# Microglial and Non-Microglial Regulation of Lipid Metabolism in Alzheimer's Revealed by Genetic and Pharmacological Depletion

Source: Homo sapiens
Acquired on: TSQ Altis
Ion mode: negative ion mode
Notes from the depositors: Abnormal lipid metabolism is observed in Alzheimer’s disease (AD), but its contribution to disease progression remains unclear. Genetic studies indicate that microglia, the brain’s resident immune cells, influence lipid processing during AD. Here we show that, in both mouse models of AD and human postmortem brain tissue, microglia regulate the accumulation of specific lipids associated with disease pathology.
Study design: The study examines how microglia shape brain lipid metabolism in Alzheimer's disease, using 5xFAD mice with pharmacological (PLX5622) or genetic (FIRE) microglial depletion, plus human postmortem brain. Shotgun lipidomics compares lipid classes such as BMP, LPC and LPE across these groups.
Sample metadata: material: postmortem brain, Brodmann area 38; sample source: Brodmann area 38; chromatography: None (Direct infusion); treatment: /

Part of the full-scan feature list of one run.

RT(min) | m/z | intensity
0.29 | 726.3 | 9.8e4
0.29 | 672.3 | 4.2e4
0.29 | 918.4 | 3.7e4
0.29 | 690.2 | 3.6e4
0.29 | 986.8 | 3.5e4
0.29 | 878.8 | 3.5e4
0.29 | 927.7 | 3.4e4
0.29 | 649.4 | 3.4e4
0.29 | 636.1 | 3.4e4
0.29 | 950.5 | 3.3e4
0.29 | 659.8 | 3.2e4
0.29 | 946.8 | 3.0e4
0.29 | 982.8 | 3.0e4
0.29 | 830.3 | 2.8e4
0.29 | 978.2 | 2.1e4
0.29 | 907.5 | 1.9e4
0.31 | 788.6 | 3.2e5
0.31 | 883.8 | 4.4e4
0.31 | 648.9 | 4.4e4
0.31 | 826.1 | 4.3e4
0.31 | 643.4 | 4.0e4
0.31 | 692.4 | 3.8e4
0.31 | 869.3 | 3.8e4
0.31 | 704.0 | 3.4e4
0.31 | 608.4 | 3.2e4
0.31 | 804.2 | 3.0e4
0.31 | 896.9 | 2.6e4
0.31 | 653.3 | 2.5e4
0.31 | 980.7 | 2.4e4
0.31 | 926.6 | 2.2e4
0.31 | 951.8 | 2.1e4
0.32 | 802.4 | 4.8e4
0.32 | 682.2 | 4.0e4
0.32 | 652.9 | 3.8e4
0.32 | 657.3 | 3.8e4
0.32 | 651.2 | 3.5e4
0.32 | 901.1 | 3.2e4
0.32 | 920.1 | 2.1e4
0.33 | 917.8 | 3.9e4
0.33 | 639.6 | 3.1e4
0.33 | 831.9 | 3.1e4
0.33 | 993.6 | 2.9e4
0.33 | 928.4 | 2.8e4
0.35 | 786.6 | 9.7e4
0.35 | 710.2 | 5.4e4
0.35 | 682.9 | 4.5e4
0.35 | 654.1 | 4.1e4
0.35 | 631.8 | 3.7e4
0.35 | 620.8 | 3.4e4
0.35 | 843.0 | 3.3e4
0.35 | 615.4 | 2.9e4
0.35 | 957.7 | 2.7e4
0.35 | 695.9 | 2.7e4
0.35 | 613.9 | 2.6e4
0.35 | 992.7 | 2.5e4
0.35 | 672.7 | 2.5e4
0.35 | 984.4 | 2.4e4
0.35 | 961.4 | 2.4e4
0.36 | 872.6 | 5.6e4
0.36 | 781.6 | 5.3e4
0.36 | 681.4 | 4.8e4
0.36 | 630.4 | 4.3e4
0.36 | 636.6 | 3.4e4
0.36 | 668.6 | 3.4e4
0.36 | 611.0 | 3.4e4
0.36 | 626.0 | 3.0e4
0.36 | 649.1 | 2.6e4
0.36 | 974.3 | 2.5e4
0.36 | 869.7 | 2.3e4
0.36 | 936.4 | 1.9e4
0.37 | 814.4 | 7.0e4
0.37 | 718.3 | 4.3e4
0.37 | 666.7 | 3.4e4
0.37 | 924.5 | 3.1e4
0.37 | 723.2 | 2.9e4
0.37 | 859.9 | 2.8e4
0.37 | 692.1 | 2.8e4
0.37 | 997.9 | 2.3e4
0.37 | 990.2 | 2.0e4
0.37 | 651.8 | 1.7e4
0.39 | 763.5 | 5.5e4
0.39 | 702.1 | 4.5e4
0.39 | 602.1 | 4.5e4
0.39 | 632.3 | 4.3e4
0.39 | 831.4 | 3.9e4
0.39 | 614.9 | 3.9e4
0.39 | 758.1 | 3.9e4
0.39 | 952.4 | 3.4e4
0.39 | 964.3 | 3.0e4
0.39 | 717.3 | 2.8e4
0.39 | 946.1 | 2.2e4
0.40 | 777.6 | 8.3e4
0.40 | 902.4 | 4.1e4
0.40 | 948.3 | 3.8e4
0.40 | 932.7 | 3.6e4
0.40 | 959.5 | 3.5e4
0.40 | 873.5 | 2.7e4
0.40 | 638.1 | 2.7e4
0.40 | 772.0 | 2.6e4
0.40 | 627.7 | 2.6e4
0.40 | 975.8 | 2.0e4
0.40 | 944.1 | 1.9e4
0.40 | 996.4 | 1.8e4
0.40 | 981.0 | 1.8e4
0.40 | 962.9 | 1.6e4
0.41 | 732.1 | 4.8e4
0.41 | 785.1 | 4.7e4
0.41 | 786.2 | 4.6e4
0.41 | 813.5 | 4.5e4
0.41 | 673.2 | 4.1e4
0.41 | 867.6 | 3.6e4
0.41 | 641.0 | 3.4e4
0.41 | 640.4 | 3.3e4
0.41 | 699.6 | 3.1e4
0.41 | 647.6 | 3.0e4
0.41 | 939.7 | 2.9e4
0.41 | 901.6 | 2.8e4
0.41 | 676.6 | 2.8e4
0.41 | 985.9 | 2.1e4
0.41 | 953.9 | 1.0e4
0.43 | 702.5 | 6.2e4
0.43 | 660.2 | 4.7e4
0.43 | 652.2 | 4.0e4
0.43 | 875.9 | 4.0e4
0.43 | 606.0 | 3.7e4
0.43 | 801.1 | 3.6e4
0.43 | 674.8 | 3.3e4
0.43 | 621.4 | 3.3e4
0.43 | 669.1 | 3.2e4
0.43 | 938.7 | 2.5e4
0.43 | 869.5 | 2.4e4
0.43 | 958.7 | 2.3e4
0.44 | 686.5 | 4.6e5
0.44 | 811.6 | 7.0e4
0.44 | 731.2 | 5.3e4
0.44 | 740.6 | 5.1e4
0.44 | 685.3 | 5.1e4
0.44 | 722.5 | 4.4e4
0.44 | 926.8 | 3.5e4
0.44 | 689.3 | 3.3e4
0.44 | 657.5 | 3.3e4
0.44 | 757.6 | 3.1e4
0.44 | 967.2 | 3.0e4
0.44 | 871.1 | 3.0e4
0.44 | 880.2 | 3.0e4
0.44 | 945.4 | 2.9e4
0.44 | 923.5 | 2.6e4
0.44 | 960.4 | 2.4e4
0.44 | 958.3 | 2.4e4
0.44 | 989.7 | 2.4e4
0.45 | 727.5 | 9.4e4
0.45 | 870.5 | 4.3e4
0.45 | 723.5 | 3.3e4
0.45 | 949.8 | 2.8e4
0.45 | 625.1 | 2.7e4
0.45 | 603.4 | 2.5e4
0.45 | 874.3 | 2.4e4
0.45 | 979.1 | 1.9e4
0.45 | 986.5 | 1.7e4
0.47 | 607.1 | 4.2e4
0.47 | 946.5 | 4.1e4
0.47 | 673.9 | 4.0e4
0.47 | 614.3 | 4.0e4
0.47 | 907.6 | 3.7e4
0.47 | 695.1 | 3.7e4
0.47 | 868.9 | 3.6e4
0.47 | 715.7 | 3.3e4
0.47 | 981.8 | 2.8e4
0.47 | 809.9 | 2.8e4
0.47 | 721.0 | 2.7e4
0.47 | 951.5 | 2.4e4
0.47 | 956.8 | 2.1e4
0.47 | 635.6 | 2.1e4
0.47 | 974.1 | 1.5e4
0.48 | 684.5 | 1.3e5
0.48 | 767.6 | 1.1e5
0.48 | 730.3 | 5.3e4
0.48 | 823.5 | 5.1e4
0.48 | 698.8 | 4.8e4
0.48 | 783.1 | 4.4e4
0.48 | 816.0 | 4.3e4
0.48 | 675.7 | 4.2e4
0.48 | 909.6 | 3.9e4
0.48 | 671.3 | 3.8e4
0.48 | 868.0 | 3.7e4
0.48 | 966.4 | 3.4e4
0.48 | 668.2 | 3.3e4
0.48 | 644.5 | 3.0e4
0.48 | 645.0 | 2.9e4
0.48 | 803.8 | 2.7e4
0.49 | 827.5 | 4.8e4
0.49 | 718.6 | 4.7e4
0.49 | 760.1 | 4.0e4
0.49 | 900.6 | 3.9e4
0.49 | 704.8 | 3.9e4
0.49 | 602.7 | 3.9e4
0.49 | 716.9 | 3.4e4
0.49 | 734.8 | 3.3e4
0.49 | 663.8 | 3.2e4
0.49 | 968.5 | 3.2e4
0.49 | 931.7 | 3.1e4
0.49 | 954.8 | 2.3e4
0.49 | 898.1 | 1.7e4
0.51 | 764.6 | 9.5e4
0.51 | 684.2 | 8.3e4
0.51 | 760.6 | 6.7e4
0.51 | 601.5 | 5.6e4
0.51 | 737.5 | 5.4e4
0.51 | 860.9 | 4.9e4
0.51 | 608.8 | 3.7e4
0.51 | 656.3 | 3.3e4
0.51 | 856.8 | 3.3e4
0.51 | 630.0 | 3.2e4
0.51 | 670.4 | 3.1e4
0.51 | 733.7 | 2.9e4
0.51 | 894.7 | 2.8e4
0.51 | 662.9 | 2.8e4
0.51 | 735.8 | 2.6e4
0.51 | 622.2 | 2.6e4
0.51 | 949.4 | 2.6e4
0.51 | 660.8 | 2.5e4
0.52 | 749.6 | 9.9e4
0.52 | 746.5 | 9.0e4
0.52 | 714.5 | 5.5e4
0.52 | 753.4 | 5.2e4
0.52 | 619.3 | 4.7e4
0.52 | 694.2 | 4.5e4
0.52 | 759.0 | 4.4e4
0.52 | 618.5 | 4.3e4
0.52 | 711.9 | 4.1e4
0.52 | 604.3 | 3.8e4
0.52 | 973.4 | 3.6e4
0.52 | 695.4 | 3.5e4
0.52 | 606.3 | 3.4e4
0.52 | 682.9 | 3.4e4
0.52 | 623.3 | 3.4e4
0.52 | 662.0 | 2.9e4
0.52 | 962.5 | 2.6e4
0.52 | 994.9 | 1.8e4
0.53 | 727.3 | 6.9e4
0.53 | 804.6 | 5.1e4
0.53 | 620.0 | 4.1e4
0.53 | 803.3 | 3.3e4
0.53 | 981.6 | 3.1e4
0.53 | 893.1 | 2.7e4
0.53 | 984.5 | 2.5e4
0.53 | 975.5 | 2.4e4
0.53 | 733.2 | 2.3e4
0.53 | 940.2 | 2.1e4
0.53 | 659.7 | 2.1e4
0.53 | 994.5 | 2.1e4
0.53 | 972.2 | 2.1e4
0.53 | 999.5 | 1.8e4
0.53 | 960.8 | 1.8e4
0.55 | 833.6 | 1.1e5
0.55 | 642.7 | 5.3e4
0.55 | 742.2 | 5.0e4
0.55 | 914.5 | 4.7e4
0.55 | 616.1 | 4.4e4
0.55 | 759.5 | 4.1e4
0.55 | 764.0 | 3.8e4
0.55 | 632.0 | 3.8e4
0.55 | 743.8 | 3.6e4
0.55 | 723.9 | 3.6e4
0.55 | 676.3 | 3.4e4
0.55 | 637.1 | 3.4e4
0.55 | 898.8 | 3.0e4
0.55 | 988.5 | 2.7e4
0.55 | 651.4 | 2.6e4
0.56 | 774.6 | 3.1e5
0.56 | 766.6 | 2.6e5
0.56 | 738.4 | 8.1e4
0.56 | 743.5 | 6.5e4
0.56 | 753.7 | 5.2e4
0.56 | 852.5 | 5.0e4
0.56 | 853.5 | 4.9e4
0.56 | 617.1 | 4.2e4
0.56 | 660.5 | 3.9e4
0.56 | 936.6 | 3.3e4
0.56 | 916.4 | 3.3e4
0.56 | 960.6 | 3.2e4
0.56 | 603.0 | 3.2e4
0.56 | 648.0 | 2.6e4
0.56 | 978.6 | 2.5e4
0.56 | 921.2 | 2.4e4
0.56 | 987.4 | 1.9e4
0.57 | 778.6 | 2.5e5
0.57 | 776.6 | 1.7e5
0.57 | 798.9 | 6.7e4
0.57 | 843.3 | 4.3e4
0.57 | 785.7 | 4.1e4
0.57 | 760.9 | 3.7e4
0.57 | 869.7 | 3.0e4
0.57 | 942.7 | 2.9e4
0.57 | 697.1 | 2.7e4
0.57 | 928.7 | 2.7e4
0.57 | 950.4 | 2.5e4
0.57 | 757.2 | 2.3e4
0.57 | 954.3 | 1.9e4
0.57 | 966.6 | 1.9e4
0.57 | 651.8 | 1.6e4
0.59 | 702.5 | 5.6e4
0.59 | 620.3 | 4.9e4
0.59 | 715.5 | 4.1e4
0.59 | 646.7 | 4.1e4
0.59 | 783.6 | 3.9e4
0.59 | 980.6 | 3.8e4
0.59 | 979.6 | 3.3e4
0.59 | 717.6 | 3.1e4
0.59 | 930.9 | 2.9e4
0.59 | 910.2 | 2.9e4
0.59 | 609.3 | 2.8e4
0.60 | 693.5 | 1.1e5
0.60 | 739.4 | 5.5e4
0.60 | 784.1 | 5.1e4
0.60 | 908.6 | 4.6e4
0.60 | 783.2 | 4.1e4
0.60 | 613.1 | 3.4e4
0.60 | 926.5 | 2.9e4
0.60 | 644.1 | 2.9e4
0.60 | 654.3 | 2.6e4
0.60 | 615.4 | 2.6e4
0.60 | 989.3 | 1.8e4
0.60 | 974.3 | 1.7e4
0.60 | 683.2 | 1.3e4
0.61 | 645.0 | 5.8e4
0.61 | 699.5 | 4.8e4
0.61 | 799.5 | 4.5e4
0.61 | 827.8 | 3.9e4
0.61 | 681.6 | 3.2e4
0.61 | 732.8 | 2.9e4
0.61 | 969.9 | 2.1e4
0.63 | 788.6 | 3.7e5
0.63 | 750.5 | 2.5e5
0.63 | 700.5 | 1.2e5
0.63 | 736.6 | 5.3e4
0.63 | 720.5 | 5.0e4
0.63 | 675.4 | 4.6e4
0.63 | 825.0 | 3.6e4
0.63 | 934.7 | 3.6e4
0.63 | 657.9 | 3.3e4
0.63 | 919.6 | 3.3e4
0.63 | 607.6 | 3.2e4
0.63 | 992.5 | 2.7e4
0.63 | 995.7 | 2.5e4
0.63 | 977.1 | 2.5e4
0.63 | 939.3 | 1.9e4
0.63 | 928.4 | 1.8e4
0.64 | 790.6 | 5.9e5
0.64 | 833.6 | 9.5e4
0.64 | 773.6 | 8.3e4
0.64 | 714.2 | 6.1e4
0.64 | 814.7 | 5.4e4
0.64 | 759.0 | 3.9e4
0.64 | 899.6 | 3.7e4
0.64 | 627.2 | 3.7e4
0.64 | 634.3 | 3.5e4
0.64 | 988.0 | 2.9e4
0.64 | 970.6 | 2.5e4
0.64 | 734.6 | 2.3e4
0.64 | 977.5 | 2.2e4
0.65 | 787.3 | 5.0e4
0.65 | 723.4 | 4.6e4
0.65 | 802.4 | 4.5e4
0.65 | 730.7 | 4.4e4
0.65 | 640.3 | 4.1e4
0.65 | 666.4 | 3.5e4
0.65 | 623.6 | 2.3e4
0.65 | 891.3 | 2.2e4
0.65 | 649.8 | 1.7e4
0.65 | 940.9 | 1.5e4
0.67 | 745.8 | 5.5e4
0.67 | 854.5 | 5.1e4
0.67 | 610.1 | 3.8e4
0.67 | 932.0 | 3.6e4
0.67 | 882.1 | 3.5e4
0.67 | 935.5 | 2.8e4
0.67 | 606.8 | 2.8e4
0.67 | 992.9 | 2.5e4
0.67 | 947.7 | 2.4e4
0.67 | 703.9 | 2.3e4
0.67 | 972.6 | 2.2e4
0.67 | 983.1 | 2.1e4
0.67 | 925.8 | 2.1e4
0.67 | 644.6 | 2.0e4
0.67 | 923.6 | 2.0e4
0.67 | 944.1 | 2.0e4
0.68 | 684.5 | 1.3e5
0.68 | 857.6 | 6.1e4
0.68 | 724.9 | 5.5e4
0.68 | 693.0 | 4.4e4
0.68 | 958.3 | 3.7e4
0.68 | 926.7 | 3.6e4
0.68 | 642.9 | 3.4e4
0.68 | 615.0 | 3.3e4
0.68 | 668.7 | 3.0e4
0.68 | 911.5 | 2.9e4
0.68 | 961.3 | 2.8e4
0.68 | 986.6 | 2.8e4
0.68 | 945.0 | 2.3e4
